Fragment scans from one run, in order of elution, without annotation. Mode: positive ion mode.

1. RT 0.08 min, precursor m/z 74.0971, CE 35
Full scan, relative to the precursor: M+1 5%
[74.0971, 100]; [74.1119, 1]; [74.0608, 1]

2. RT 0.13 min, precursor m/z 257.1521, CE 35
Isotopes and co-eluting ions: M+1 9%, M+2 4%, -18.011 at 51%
[212.0951, 100]

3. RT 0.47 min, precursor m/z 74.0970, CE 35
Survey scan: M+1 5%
[74.0971, 100]; [74.0606, 4]; [74.1135, 2]

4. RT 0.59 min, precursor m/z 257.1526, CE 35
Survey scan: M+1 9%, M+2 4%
[212.0950, 100]

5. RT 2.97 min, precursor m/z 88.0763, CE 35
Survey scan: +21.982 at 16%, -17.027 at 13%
[72.0814, 100]; [74.1877, 12]; [82.0415, 11]; [57.5051, 11]; [82.8787, 10]; [75.7775, 10]; [56.7442, 10]

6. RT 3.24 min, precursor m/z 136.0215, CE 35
[110.0606, 100]; [69.7893, 61]; [125.6995, 59]; [61.3250, 52]; [83.4041, 51]; [85.9118, 51]

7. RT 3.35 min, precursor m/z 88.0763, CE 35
[72.0814, 100]; [51.5219, 12]; [74.3191, 12]; [52.7140, 11]; [58.9402, 11]

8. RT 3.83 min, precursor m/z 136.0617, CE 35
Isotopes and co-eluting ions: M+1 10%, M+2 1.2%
[136.0618, 100]; [119.0356, 1]

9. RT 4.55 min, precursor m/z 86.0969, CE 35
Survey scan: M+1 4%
[86.0970, 100]; [69.0706, 19]; [57.0345, 4]; [56.9185, 3]; [51.9869, 3]

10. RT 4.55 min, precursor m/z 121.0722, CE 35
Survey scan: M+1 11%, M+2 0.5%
[61.0404, 100]

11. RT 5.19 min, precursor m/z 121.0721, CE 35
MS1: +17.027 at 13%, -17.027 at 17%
[118.0353, 100]; [100.0248, 77]; [82.0148, 12]; [79.8748, 9]

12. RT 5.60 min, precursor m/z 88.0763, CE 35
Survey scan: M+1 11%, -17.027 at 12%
[72.0815, 100]; [68.0313, 14]; [62.8173, 12]; [75.6246, 11]; [51.4071, 11]; [52.2576, 11]; [55.2770, 11]

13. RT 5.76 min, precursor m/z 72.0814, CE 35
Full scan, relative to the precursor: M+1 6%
[72.0815, 100]; [57.0581, 28]; [55.0551, 24]; [56.0503, 5]; [53.0394, 3]

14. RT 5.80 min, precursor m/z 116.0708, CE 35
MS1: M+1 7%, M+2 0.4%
[70.0658, 100]; [116.0708, 47]

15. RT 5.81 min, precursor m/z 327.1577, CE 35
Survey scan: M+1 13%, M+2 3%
[212.0949, 100]

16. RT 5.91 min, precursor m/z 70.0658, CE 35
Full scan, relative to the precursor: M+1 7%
[70.0658, 100]; [68.0502, 1]

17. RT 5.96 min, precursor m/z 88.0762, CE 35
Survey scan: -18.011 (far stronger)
[72.0815, 100]; [69.0909, 9]; [72.0453, 8]; [81.9787, 8]

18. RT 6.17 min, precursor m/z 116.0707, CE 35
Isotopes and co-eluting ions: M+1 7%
[70.0658, 100]; [116.0709, 48]

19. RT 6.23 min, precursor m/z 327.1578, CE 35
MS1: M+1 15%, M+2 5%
[212.0949, 100]

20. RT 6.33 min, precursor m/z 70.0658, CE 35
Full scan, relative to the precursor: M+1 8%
[70.0658, 100]; [68.0502, 1]

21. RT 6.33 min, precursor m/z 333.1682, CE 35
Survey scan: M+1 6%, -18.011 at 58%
[212.0950, 100]

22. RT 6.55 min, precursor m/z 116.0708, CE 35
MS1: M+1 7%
[70.0658, 100]; [116.0709, 48]

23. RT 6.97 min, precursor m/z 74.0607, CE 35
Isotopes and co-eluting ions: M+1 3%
[61.1512, 100]

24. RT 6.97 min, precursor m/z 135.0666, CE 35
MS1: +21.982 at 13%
[91.0549, 100]; [71.0840, 70]; [96.9953, 55]; [70.0372, 51]

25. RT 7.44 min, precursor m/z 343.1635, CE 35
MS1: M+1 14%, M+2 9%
[212.0949, 100]; [132.0768, 30]

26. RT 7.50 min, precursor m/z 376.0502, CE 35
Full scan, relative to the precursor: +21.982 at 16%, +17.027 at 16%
[126.0220, 100]

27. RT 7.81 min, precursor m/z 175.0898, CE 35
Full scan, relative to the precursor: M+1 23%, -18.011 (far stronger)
[130.0980, 100]; [159.0769, 36]; [113.0712, 33]; [117.0553, 30]

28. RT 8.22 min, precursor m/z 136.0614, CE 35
[76.0311, 100]; [90.0466, 86]; [74.0243, 86]; [136.0623, 74]; [89.0432, 72]; [118.0415, 26]; [75.0278, 15]

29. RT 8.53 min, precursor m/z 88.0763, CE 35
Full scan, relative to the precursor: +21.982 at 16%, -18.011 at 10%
[72.0815, 100]; [74.0676, 12]; [69.3183, 11]; [70.6205, 10]; [56.5750, 9]; [77.8179, 9]

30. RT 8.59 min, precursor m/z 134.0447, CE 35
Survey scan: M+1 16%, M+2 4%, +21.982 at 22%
[76.0311, 100]; [90.0466, 99]; [89.0431, 73]; [74.0244, 66]; [118.0869, 50]; [70.9095, 39]; [79.0625, 39]

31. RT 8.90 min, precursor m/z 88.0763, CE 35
[72.0814, 100]; [73.0657, 18]; [81.7693, 11]

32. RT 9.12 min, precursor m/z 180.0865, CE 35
[180.0888, 100]; [56.9658, 80]; [85.0297, 65]; [90.0351, 49]

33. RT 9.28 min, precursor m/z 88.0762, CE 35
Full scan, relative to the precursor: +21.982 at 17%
[72.0815, 100]; [76.1878, 9]; [57.1795, 7]

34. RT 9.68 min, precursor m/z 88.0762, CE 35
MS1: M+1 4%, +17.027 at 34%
[72.0816, 100]; [61.9162, 12]; [66.0356, 11]; [65.0378, 11]

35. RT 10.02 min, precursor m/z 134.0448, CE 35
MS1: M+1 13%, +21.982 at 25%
[111.9229, 100]; [131.5572, 89]; [131.6171, 83]; [98.2902, 80]; [95.8193, 78]; [92.2954, 75]; [59.6385, 74]

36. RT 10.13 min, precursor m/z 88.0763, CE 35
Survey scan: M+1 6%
[72.0816, 100]; [69.0441, 17]; [59.5383, 16]

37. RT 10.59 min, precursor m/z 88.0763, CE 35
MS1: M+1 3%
[72.0814, 100]; [73.4680, 15]; [64.5352, 14]; [64.8028, 14]; [51.9924, 13]; [78.9161, 13]; [60.3783, 13]

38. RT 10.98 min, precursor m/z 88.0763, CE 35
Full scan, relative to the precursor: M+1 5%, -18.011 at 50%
[72.0814, 100]; [80.6176, 16]; [59.4873, 15]; [52.8533, 14]

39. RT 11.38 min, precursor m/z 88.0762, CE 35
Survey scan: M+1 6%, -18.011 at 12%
[72.0814, 100]; [65.0402, 15]; [79.6681, 14]; [86.4923, 14]; [70.5363, 12]; [63.5967, 11]

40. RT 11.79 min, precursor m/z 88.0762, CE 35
[72.0815, 100]

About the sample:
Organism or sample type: Mus musculus
Acquired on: Thermo Q Exactive Orbitrap
Study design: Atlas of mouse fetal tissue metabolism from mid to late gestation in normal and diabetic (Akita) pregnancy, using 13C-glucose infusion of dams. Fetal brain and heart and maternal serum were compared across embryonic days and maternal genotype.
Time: embryonic day 10
Genotype: wild type dam
Health: normal pregnancy (euglycemic)
Treatment: 13C-glucose infusion of dam for 3 hours
Material: fetal brain
Title: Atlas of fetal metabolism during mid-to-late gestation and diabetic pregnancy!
